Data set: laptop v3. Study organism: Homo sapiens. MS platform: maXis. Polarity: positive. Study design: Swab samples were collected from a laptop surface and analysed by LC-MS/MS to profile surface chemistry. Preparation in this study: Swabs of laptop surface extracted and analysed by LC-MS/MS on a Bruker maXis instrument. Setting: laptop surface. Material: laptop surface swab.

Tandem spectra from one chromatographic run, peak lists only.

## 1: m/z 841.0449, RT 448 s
# Vs, > 50 %
841.0447
# M, 5–20 %
839.5039, 838.0696, 837.5563
# W, ≤ 5 %
838.5784, 838.5322, 838.4899, 838.0183, 822.8292, 699.4554, 529.2799, 507.3952, 315.2283, 247.1686

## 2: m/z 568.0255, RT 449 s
# Vs, > 50 %
568.0243
# M, 5–20 %
566.4011, 566.3359, 565.8674, 565.7114, 565.4052, 564.4323, 562.1036, 484.7334, 317.1740, 287.2056, 254.1165, 183.1150, 172.0788

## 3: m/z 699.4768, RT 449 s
# Vs, > 50 %
699.4765
# M, 5–20 %
697.4738
# W, ≤ 5 %
696.4586, 695.4559, 540.4637, 514.3880, 513.3721, 445.2395, 427.2336, 401.2276, 385.2215, 345.2082, 227.1334, 226.9530

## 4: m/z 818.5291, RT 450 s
# Vs, > 50 %
818.5288
# M, 5–20 %
815.5170
# W, ≤ 5 %
817.0030, 816.5392, 816.0277, 815.0680, 815.0010, 814.5562, 782.4787, 755.5276, 649.4372, 629.4609, 492.3009, 476.3485

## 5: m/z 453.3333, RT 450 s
# Vs, > 50 %
453.3330
# M, 5–20 %
451.3435, 451.3188, 439.3392, 169.0840, 161.1328, 159.1223, 157.0944, 134.1060, 132.0940, 130.0746, 121.0996, 119.0885, 117.8588

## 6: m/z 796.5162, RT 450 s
# Vs, > 50 %
796.5161
# W, ≤ 5 %
794.5248, 793.5121, 793.4436, 792.9837, 792.5514, 792.4788, 759.9911, 663.3829, 658.6639, 658.0873, 595.4145, 453.3472, 109.0658

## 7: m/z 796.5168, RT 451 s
# Vs, > 50 %
796.5180
# W, ≤ 5 %
794.9803, 794.7894, 794.5747, 794.5300, 794.4885, 794.0374, 793.5459, 793.4349, 793.0143, 792.5629, 792.5232, 759.4778, 365.1398

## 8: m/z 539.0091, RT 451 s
# Vs, > 50 %
537.3759
# S, 20–50 %
539.0121
# M, 5–20 %
222.1074
# W, ≤ 5 %
536.3737, 488.3301, 378.2591, 370.2710, 357.7965, 333.2128, 292.1911, 267.1132, 210.1355, 167.0708, 106.0324

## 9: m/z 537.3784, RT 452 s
# Vs, > 50 %
537.3730
# S, 20–50 %
222.1078
# M, 5–20 %
535.3622, 534.5579, 534.3978, 349.7551, 306.2069, 282.2797, 265.1219, 209.0875, 207.1380, 186.9941, 111.1337, 105.0702

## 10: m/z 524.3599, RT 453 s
# Vs, > 50 %
524.3623
# W, ≤ 5 %
522.3994, 522.3467, 521.3528

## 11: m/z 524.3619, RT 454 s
# Vs, > 50 %
524.3621
# W, ≤ 5 %
521.3814

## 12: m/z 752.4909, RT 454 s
# Vs, > 50 %
752.4897
# M, 5–20 %
750.4985
# W, ≤ 5 %
750.6612, 750.5983, 750.4094, 749.9798, 749.5015, 749.4119, 748.5279, 748.4677, 715.9602, 636.3708, 421.2285, 147.1192

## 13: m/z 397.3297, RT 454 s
# Vs, > 50 %
397.3272
# M, 5–20 %
395.3827, 337.2724, 308.0922, 231.0308, 230.9009, 218.0287, 184.1039, 184.0418, 172.0997, 157.0947, 107.1472, 90.8989, 76.9457

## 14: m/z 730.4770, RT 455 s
# Vs, > 50 %
730.4757
# M, 5–20 %
728.4932
# W, ≤ 5 %
727.9821, 727.5115, 727.4722, 693.4434, 665.4904, 663.4684, 662.3640, 661.3644, 661.3492, 648.4903, 453.2412, 144.0766

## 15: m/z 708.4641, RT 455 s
# Vs, > 50 %
708.4641
# M, 5–20 %
705.3798
# W, ≤ 5 %
706.5663, 706.4808, 706.3851, 705.9850, 705.9282, 705.6664, 705.4532, 704.5026, 531.3625, 365.1324

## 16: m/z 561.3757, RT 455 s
# Vs, > 50 %
561.3763
# M, 5–20 %
559.3947, 558.4041, 525.3566, 524.8672, 524.3618, 305.1299, 249.1086
# W, ≤ 5 %
525.8744, 389.2683, 331.1992, 263.1620, 235.1396, 203.0671

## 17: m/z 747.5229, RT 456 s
# Vs, > 50 %
747.5211
# S, 20–50 %
745.5097, 629.4597
# M, 5–20 %
716.4547, 710.4645, 630.4694, 494.2441, 493.2447, 267.1207
# W, ≤ 5 %
743.5109, 743.4750, 708.9642, 239.0838, 142.9353

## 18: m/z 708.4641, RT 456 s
# Vs, > 50 %
708.4630
# M, 5–20 %
706.3841, 705.3834
# W, ≤ 5 %
706.4663, 705.9694, 705.9361, 705.4995, 704.5002, 639.4417, 524.3517, 221.1078, 144.0789

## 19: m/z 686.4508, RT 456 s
# Vs, > 50 %
686.4520
# W, ≤ 5 %
684.4525, 683.4893, 682.9188, 604.4444, 603.4493, 435.1976, 389.2277, 335.1793, 177.1157

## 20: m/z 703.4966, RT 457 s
# Vs, > 50 %
703.4957
# M, 5–20 %
701.4857, 586.4404, 585.4319, 401.2334
# W, ≤ 5 %
700.4718, 671.9289, 541.4051, 419.2260, 403.2382, 402.2292, 378.2273, 239.0854, 142.9378

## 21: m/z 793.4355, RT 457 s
# Vs, > 50 %
793.4340
# M, 5–20 %
791.5724, 791.5317, 789.5140, 674.4875, 673.4852
# W, ≤ 5 %
790.5421, 708.9723, 708.4572, 292.1637, 255.0619, 249.1411, 243.1166, 184.0716

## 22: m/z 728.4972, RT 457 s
# Vs, > 50 %
728.4974
# M, 5–20 %
726.4842, 686.9524, 665.4723, 664.4418, 661.3583, 648.4774, 647.4712, 604.4613, 471.2578, 387.2486
# W, ≤ 5 %
724.4990, 711.4706, 687.4575

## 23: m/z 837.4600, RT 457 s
# Vs, > 50 %
837.4604
# M, 5–20 %
835.6026, 718.5129, 717.5150
# W, ≤ 5 %
834.5873, 834.5394, 803.4754, 499.2531, 477.3232, 391.1984, 387.2595, 321.0211, 226.9434, 202.1274

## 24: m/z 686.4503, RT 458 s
# Vs, > 50 %
686.4504
# W, ≤ 5 %
684.4533, 683.9438, 683.4603, 604.4505, 603.4453, 435.2036

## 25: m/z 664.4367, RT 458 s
# Vs, > 50 %
664.4374
# M, 5–20 %
661.3575
# W, ≤ 5 %
662.4612, 662.3614, 662.2706, 661.9395, 661.4697, 661.4243, 660.8984, 660.4709

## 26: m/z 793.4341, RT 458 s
# Vs, > 50 %
793.4338
# M, 5–20 %
791.5610, 674.4869, 673.4847
# W, ≤ 5 %
790.5221, 789.5237, 707.9551, 387.2325, 287.1463, 283.1116, 265.1021, 239.0888, 226.9501, 95.0846

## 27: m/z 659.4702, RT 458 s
# Vs, > 50 %
659.4693
# M, 5–20 %
657.4642, 657.4192, 375.1957
# W, ≤ 5 %
656.9504, 656.4629, 581.4206, 542.4061, 541.4069, 362.2444, 349.1821, 317.1755, 309.1607, 239.0831

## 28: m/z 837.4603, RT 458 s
# Vs, > 50 %
837.4593, 835.5732
# M, 5–20 %
834.5602, 833.5901, 718.5102, 717.5100, 686.4471
# W, ≤ 5 %
808.4934, 745.7592, 604.4742, 470.3604, 349.2007, 147.1165, 123.0816

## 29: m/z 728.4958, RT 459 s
# Vs, > 50 %
728.4944
# M, 5–20 %
664.9352, 664.4355, 647.4708
# W, ≤ 5 %
726.5148, 726.4786, 725.4850, 665.4255, 661.3503, 642.9354, 642.4233, 483.3606, 401.2296, 387.2490

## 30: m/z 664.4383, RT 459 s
# Vs, > 50 %
664.4373
# W, ≤ 5 %
662.9324, 662.4737, 662.4473, 662.3625, 661.4566, 661.3547

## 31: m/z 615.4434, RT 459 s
# Vs, > 50 %
615.4423
# W, ≤ 5 %
613.4914, 611.9142, 597.2120, 527.4230, 414.3065, 337.2284, 331.1670, 315.1736, 287.1414, 268.2132, 266.1849, 191.0731, 155.0676

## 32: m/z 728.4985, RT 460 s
# Vs, > 50 %
728.4930
# M, 5–20 %
726.4540, 725.4787, 664.9457, 664.4382, 642.9245, 642.4201
# W, ≤ 5 %
726.5168, 725.1674, 724.4733, 660.4515, 648.4646, 647.4698, 401.2356

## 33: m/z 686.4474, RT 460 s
# Vs, > 50 %
686.4499
# M, 5–20 %
684.4541, 683.9366, 683.4378, 650.9043, 620.9034, 620.4118
# W, ≤ 5 %
683.4919, 642.9202, 642.4400, 621.4257, 433.2149, 393.2660, 291.2162

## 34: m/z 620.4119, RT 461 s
# Vs, > 50 %
620.4119
# W, ≤ 5 %
618.4238, 617.4387, 617.3675, 616.8807, 597.3759, 533.3611, 177.1108

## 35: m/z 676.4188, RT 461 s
# Vs, > 50 %
642.4242
# S, 20–50 %
643.4271, 642.9244
# M, 5–20 %
674.4766, 673.4734, 644.4307, 643.9262, 617.4222, 419.2364
# W, ≤ 5 %
621.4186, 365.1956, 365.1385, 337.1046, 308.1516

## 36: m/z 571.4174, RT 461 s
# Vs, > 50 %
571.4173
# M, 5–20 %
569.3890, 568.8611, 507.3654, 317.1736, 289.1047, 233.1151
# W, ≤ 5 %
569.8718, 569.4269, 466.2706, 287.1450, 257.1370, 215.0982, 163.0801

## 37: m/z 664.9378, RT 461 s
# Vs, > 50 %
664.9405
# M, 5–20 %
662.9331, 662.4617, 662.4351, 662.3628, 661.4750, 661.3612, 621.4110, 620.9039, 620.4065, 517.3802, 313.2786, 211.0935, 209.0790

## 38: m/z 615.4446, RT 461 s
# Vs, > 50 %
615.4440, 329.2425
# S, 20–50 %
613.4330, 612.4443, 584.3876, 549.3702, 361.2029, 330.2390, 317.1736, 149.1328
# M, 5–20 %
612.4286, 333.1599, 321.2517, 269.1053

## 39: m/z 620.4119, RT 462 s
# Vs, > 50 %
620.4120
# W, ≤ 5 %
618.9062, 618.4282, 617.4398

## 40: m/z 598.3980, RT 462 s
# Vs, > 50 %
598.3976
# W, ≤ 5 %
596.8929, 596.6954, 596.4095, 596.0732, 595.9073, 595.4075, 594.8786, 518.8995, 321.2346, 203.0586

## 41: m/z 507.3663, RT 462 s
# Vs, > 50 %
507.3665
# M, 5–20 %
505.3534, 485.3331, 467.2369, 313.2784, 265.1413, 195.0960
# W, ≤ 5 %
457.3178, 297.9878, 251.1253, 227.2051, 187.1681, 186.1547, 181.0969

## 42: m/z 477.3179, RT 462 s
# Vs, > 50 %
477.3153, 365.1981
# S, 20–50 %
475.3499, 343.1407, 253.0935, 219.0953, 153.0540
# M, 5–20 %
361.1556, 305.2088, 261.0674, 204.1169, 175.0864, 154.0809, 107.0866

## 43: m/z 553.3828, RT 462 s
# Vs, > 50 %
553.3832
# S, 20–50 %
551.3907
# M, 5–20 %
211.0933
# W, ≤ 5 %
550.8371, 550.3718, 550.3530, 550.3406, 415.3122, 363.2864, 342.0770, 341.3040, 267.1270, 239.1191, 124.0876

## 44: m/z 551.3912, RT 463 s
# Vs, > 50 %
551.3917, 549.3789
# S, 20–50 %
341.3031
# M, 5–20 %
548.3939, 548.3649, 531.4129, 531.3716, 505.3220, 434.3109, 427.3026, 329.2353, 211.1228, 149.0978, 98.1003

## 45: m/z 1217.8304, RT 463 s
# Vs, > 50 %
1217.8306
# M, 5–20 %
1215.7834, 1214.8538, 1150.6538, 692.4615, 669.1788, 620.9097, 609.3394, 575.3627, 573.3771, 411.2119, 389.2892, 219.1135, 163.1460

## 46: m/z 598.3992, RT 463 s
# Vs, > 50 %
598.4001
# W, ≤ 5 %
596.3961, 595.4039

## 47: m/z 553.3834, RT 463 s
# Vs, > 50 %
553.3837
# S, 20–50 %
551.3914
# W, ≤ 5 %
550.8422, 550.3800, 267.1187, 211.0948

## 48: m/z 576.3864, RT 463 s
# Vs, > 50 %
576.3865
# W, ≤ 5 %
574.3798, 573.3747, 509.3713, 507.3669, 322.1718, 318.1718, 317.1673, 233.0756

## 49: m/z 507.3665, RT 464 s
# Vs, > 50 %
507.3673
# S, 20–50 %
195.0983
# M, 5–20 %
505.3483, 486.3422, 314.2716, 313.2657, 253.1413, 196.1023, 178.0380
# W, ≤ 5 %
505.1404, 448.3390, 433.2552, 389.6900, 129.9842

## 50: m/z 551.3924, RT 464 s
# Vs, > 50 %
551.3909
# S, 20–50 %
549.3764
# M, 5–20 %
369.2642, 313.1884, 211.0917
# W, ≤ 5 %
549.6749, 447.3028, 341.3113, 273.1635, 267.1198, 213.1094, 209.0767, 139.0703, 97.1004

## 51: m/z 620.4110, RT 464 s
# Vs, > 50 %
620.4129
# M, 5–20 %
618.4382, 617.9052, 617.4230, 363.2518
# W, ≤ 5 %
589.8984, 576.3946, 554.8867, 553.8859, 550.3434, 463.3597, 365.1957, 361.1972, 195.0659

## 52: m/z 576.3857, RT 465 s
# Vs, > 50 %
576.3851
# W, ≤ 5 %
574.3832, 573.3731, 234.0807, 233.0739

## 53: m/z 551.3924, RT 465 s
# Vs, > 50 %
551.3925
# S, 20–50 %
549.3714
# M, 5–20 %
471.2775, 447.2888, 445.2753, 389.2443, 371.2346, 269.1716, 228.1283, 212.0972, 211.1270, 211.0946, 196.1393, 171.1045

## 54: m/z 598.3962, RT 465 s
# Vs, > 50 %
598.3968
# M, 5–20 %
596.0653, 595.4070, 533.3815
# W, ≤ 5 %
596.4118, 581.4576, 554.8803, 554.3742, 553.8831, 534.3899, 445.3036, 303.2041, 249.9021, 192.1439

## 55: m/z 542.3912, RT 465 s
# Vs, > 50 %
539.3392, 429.2831, 369.2628, 231.1943, 173.1522, 115.1132
# S, 20–50 %
540.3504, 539.8588, 485.3454, 427.3126, 289.1577, 232.1993, 185.1339, 117.0917

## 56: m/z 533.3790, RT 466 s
# Vs, > 50 %
533.3781
# M, 5–20 %
531.3671, 339.2841, 279.1517, 251.1166, 221.1178, 195.0969, 183.1308
# W, ≤ 5 %
531.8698, 361.2727, 273.1560, 210.9950, 198.9591, 195.8690

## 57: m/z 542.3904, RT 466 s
# Vs, > 50 %
185.1315, 173.1535
# S, 20–50 %
540.3469, 539.3736, 445.3163, 429.2788, 387.2752, 371.2420, 369.2606, 317.1712, 311.2186, 233.1712, 231.1974, 214.1526

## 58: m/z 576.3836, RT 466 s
# Vs, > 50 %
576.3860
# M, 5–20 %
574.3958, 573.4080, 317.1732
# W, ≤ 5 %
574.8658, 573.9223, 532.3563, 319.1828, 319.1472, 318.1870, 257.1492, 249.1061, 201.1586, 191.1086

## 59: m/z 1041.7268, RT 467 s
# Vs, > 50 %
1041.7262
# W, ≤ 5 %
1039.7654, 1039.7032, 1037.6176, 977.6642, 902.6036, 651.4825, 589.4055, 573.3991, 533.3738, 531.3700, 458.2065, 226.9498, 135.0796

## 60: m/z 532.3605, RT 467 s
# Vs, > 50 %
532.3593
# W, ≤ 5 %
251.1307, 195.1015

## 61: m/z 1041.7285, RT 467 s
# Vs, > 50 %
1041.7297
# W, ≤ 5 %
1040.2244, 1039.7139, 1037.6963, 857.4922, 617.4338, 573.4153, 533.3818, 519.3530, 430.9247, 226.9512, 212.0395, 209.1825, 158.9630

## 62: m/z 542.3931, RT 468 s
# Vs, > 50 %
510.3464, 173.1535
# S, 20–50 %
540.3537, 539.3923, 510.8463, 487.3308, 317.1721, 311.2218, 231.1974, 115.1144
# M, 5–20 %
511.3476, 485.3461, 327.2145, 185.1327

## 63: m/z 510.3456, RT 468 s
# Vs, > 50 %
510.3463
# W, ≤ 5 %
508.3666, 507.3611, 486.5610, 471.3470, 468.3587, 467.3490, 457.3693, 443.3039, 441.3315, 413.0410, 329.2176, 155.1295, 155.1072

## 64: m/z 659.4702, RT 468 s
# Vs, > 50 %
659.4695
# M, 5–20 %
657.4506, 656.9543, 626.4286, 600.4382, 505.3569, 401.2295, 361.2369, 267.1537
# W, ≤ 5 %
656.4780, 381.2823, 353.2165, 335.2670, 319.1836

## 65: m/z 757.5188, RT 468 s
# Vs, > 50 %
757.5205
# S, 20–50 %
365.1355
# M, 5–20 %
755.9498, 755.5326, 755.4669, 754.5383, 413.2694, 366.1385
# W, ≤ 5 %
755.9866, 753.5090, 723.4506, 721.4890, 690.4916, 158.9654

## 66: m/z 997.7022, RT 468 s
# Vs, > 50 %
997.7012
# W, ≤ 5 %
995.6605, 994.6686, 994.5734, 993.6701, 796.0306, 790.4523, 607.4195, 605.4125, 547.2905, 533.3820, 523.3942, 477.1673, 473.3827

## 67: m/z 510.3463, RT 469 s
# Vs, > 50 %
510.3468
# W, ≤ 5 %
508.3802, 508.3372, 507.3587, 469.3524, 468.3531, 467.3509, 463.9077, 441.3330, 414.9305, 411.4865, 382.3059, 351.8931, 61.9736

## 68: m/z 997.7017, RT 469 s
# Vs, > 50 %
997.7016
# W, ≤ 5 %
995.6915, 994.6896, 993.6567, 808.8116, 739.9127, 536.4017, 534.3874, 533.3824, 491.3628, 413.2754, 341.3274, 267.1268, 135.0360

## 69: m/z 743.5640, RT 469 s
# Vs, > 50 %
743.5624
# W, ≤ 5 %
741.5162, 741.4425, 740.8704, 739.5423, 685.4743, 684.4424, 678.4351, 663.5005, 555.4026, 545.4242, 474.3002, 337.1827, 254.1507

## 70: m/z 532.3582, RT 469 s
# Vs, > 50 %
532.3592
# M, 5–20 %
489.3340, 277.1425, 249.1095
# W, ≤ 5 %
530.3908, 530.3454, 529.3943, 495.3048, 491.3436, 364.2234, 346.9827, 279.2111, 178.0937, 145.1001

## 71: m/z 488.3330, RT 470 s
# Vs, > 50 %
488.3329, 233.1154
# M, 5–20 %
234.1190
# W, ≤ 5 %
486.3518, 477.6707, 468.8457, 463.0424, 447.3229, 415.2501, 367.9632, 251.1231, 235.1315, 144.8462, 111.0163

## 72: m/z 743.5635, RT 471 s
# Vs, > 50 %
743.5638
# W, ≤ 5 %
741.5353, 740.9615, 723.9294, 689.5163, 685.4724, 684.4471, 435.2396, 433.2411, 431.2330, 263.1536, 254.1528, 176.1404, 169.1022

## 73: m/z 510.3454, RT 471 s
# Vs, > 50 %
510.3453
# M, 5–20 %
467.3521
# W, ≤ 5 %
508.3623, 507.3636, 495.8951, 451.2484, 429.2820, 295.1556, 239.1314, 209.1115, 197.1096, 163.1104, 151.1355, 107.0875

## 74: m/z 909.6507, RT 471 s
# Vs, > 50 %
909.6503
# W, ≤ 5 %
907.8469, 907.6299, 907.5859, 906.7051, 906.6445, 906.6216, 905.5919, 653.3585, 613.3858, 508.3891, 477.3569, 447.3278, 227.1284

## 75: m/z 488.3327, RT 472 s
# Vs, > 50 %
488.3314, 233.1152
# M, 5–20 %
234.1184
# W, ≤ 5 %
486.3912, 486.3417, 473.3627, 427.2702, 279.2208, 232.9756, 231.0984, 215.1057, 209.0704, 203.1070, 85.0597

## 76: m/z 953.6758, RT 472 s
# Vs, > 50 %
953.6775
# S, 20–50 %
951.6669, 491.3730, 489.3567
# M, 5–20 %
950.6348, 949.7422, 949.6540, 888.5792, 615.4259, 493.3264, 490.3551, 477.3560, 234.1140, 233.1129

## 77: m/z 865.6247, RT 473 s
# Vs, > 50 %
865.6239
# W, ≤ 5 %
863.6196, 863.6066, 863.5807, 863.3041, 862.7137, 862.5741, 862.5594, 670.4619, 603.3278, 569.3416, 503.3280, 477.3539, 379.1713

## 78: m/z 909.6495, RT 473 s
# Vs, > 50 %
909.6512
# M, 5–20 %
907.6300, 905.6224
# W, ≤ 5 %
907.5312, 906.6379, 649.4297, 572.3911, 430.9822, 423.2519, 395.2332, 254.1550, 226.9519, 185.8945, 107.0816

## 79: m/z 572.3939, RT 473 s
# Vs, > 50 %
572.3947, 317.1731
# S, 20–50 %
569.3814, 538.3713, 460.2679, 401.2508, 400.2511, 318.1763, 293.1763, 266.1407, 248.1673, 248.1275, 202.1257, 192.1333

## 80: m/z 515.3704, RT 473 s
# Vs, > 50 %
261.1460, 233.1155
# S, 20–50 %
515.3690, 262.1506, 234.1149
# M, 5–20 %
513.4112, 513.0016, 512.6864, 260.8946, 235.1166, 214.8141, 168.0905, 112.0835, 105.8607

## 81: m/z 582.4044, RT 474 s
# Vs, > 50 %
582.4044
# W, ≤ 5 %
580.8851, 580.4227, 579.4194, 579.3718, 554.4272, 521.3516, 515.3596, 493.4373, 482.1851, 321.2078, 300.2273, 158.9609, 97.1143

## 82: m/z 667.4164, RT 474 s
# Vs, > 50 %
665.4812, 600.4341, 599.4285
# S, 20–50 %
664.4470, 663.9352, 621.4038, 211.0959
# M, 5–20 %
665.3773, 663.4855, 623.4137, 601.4315, 600.5079, 597.9328, 353.2260

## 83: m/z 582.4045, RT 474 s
# Vs, > 50 %
582.4039
# W, ≤ 5 %
580.4244, 579.4202, 579.2621, 515.3762

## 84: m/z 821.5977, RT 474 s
# Vs, > 50 %
821.5961
# W, ≤ 5 %
819.5764, 819.5366, 818.6060, 818.5500, 786.5225, 775.8722, 575.4378, 501.3476, 487.3487, 413.2608, 387.2130, 377.2334, 201.0742

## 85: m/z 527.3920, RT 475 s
# Vs, > 50 %
527.3914
# M, 5–20 %
525.4057, 525.2794, 524.3546
# W, ≤ 5 %
513.9563, 485.4651, 474.3177, 469.3992, 403.4465, 369.2235, 254.1991, 243.1305, 167.0812, 165.1206

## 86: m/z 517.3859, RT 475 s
# Vs, > 50 %
261.1467
# S, 20–50 %
517.3867, 262.1513
# M, 5–20 %
515.3651, 233.1157, 145.1033
# W, ≤ 5 %
361.2845, 312.1792, 275.1688, 263.1451, 262.1970, 250.9723, 214.8809, 177.1688

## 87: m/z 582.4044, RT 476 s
# Vs, > 50 %
582.4048

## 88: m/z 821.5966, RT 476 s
# Vs, > 50 %
821.5963
# W, ≤ 5 %
819.5635, 818.5699, 817.5581, 787.0414, 786.5449, 659.4411, 503.3138, 404.2096, 381.1985, 366.1861, 325.1744, 142.1237, 139.0750

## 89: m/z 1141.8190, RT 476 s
# Vs, > 50 %
1141.8156
# W, ≤ 5 %
1139.7338, 1139.6385, 1138.7346, 1137.7540, 1044.8589, 623.2262, 605.3555, 589.4180, 443.0366, 362.9291, 329.0875, 305.1913, 226.9524

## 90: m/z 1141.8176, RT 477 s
# Vs, > 50 %
1141.8174
# W, ≤ 5 %
1140.2694, 1139.8085, 1139.7854, 1139.7654, 655.4107, 293.1413, 226.9495

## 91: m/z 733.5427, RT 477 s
# Vs, > 50 %
733.5430
# W, ≤ 5 %
731.9333, 731.5193, 731.4799, 730.5245, 720.4592, 665.4239, 643.3878, 632.9290, 624.4627, 577.4039, 501.3125, 377.2198, 369.2423
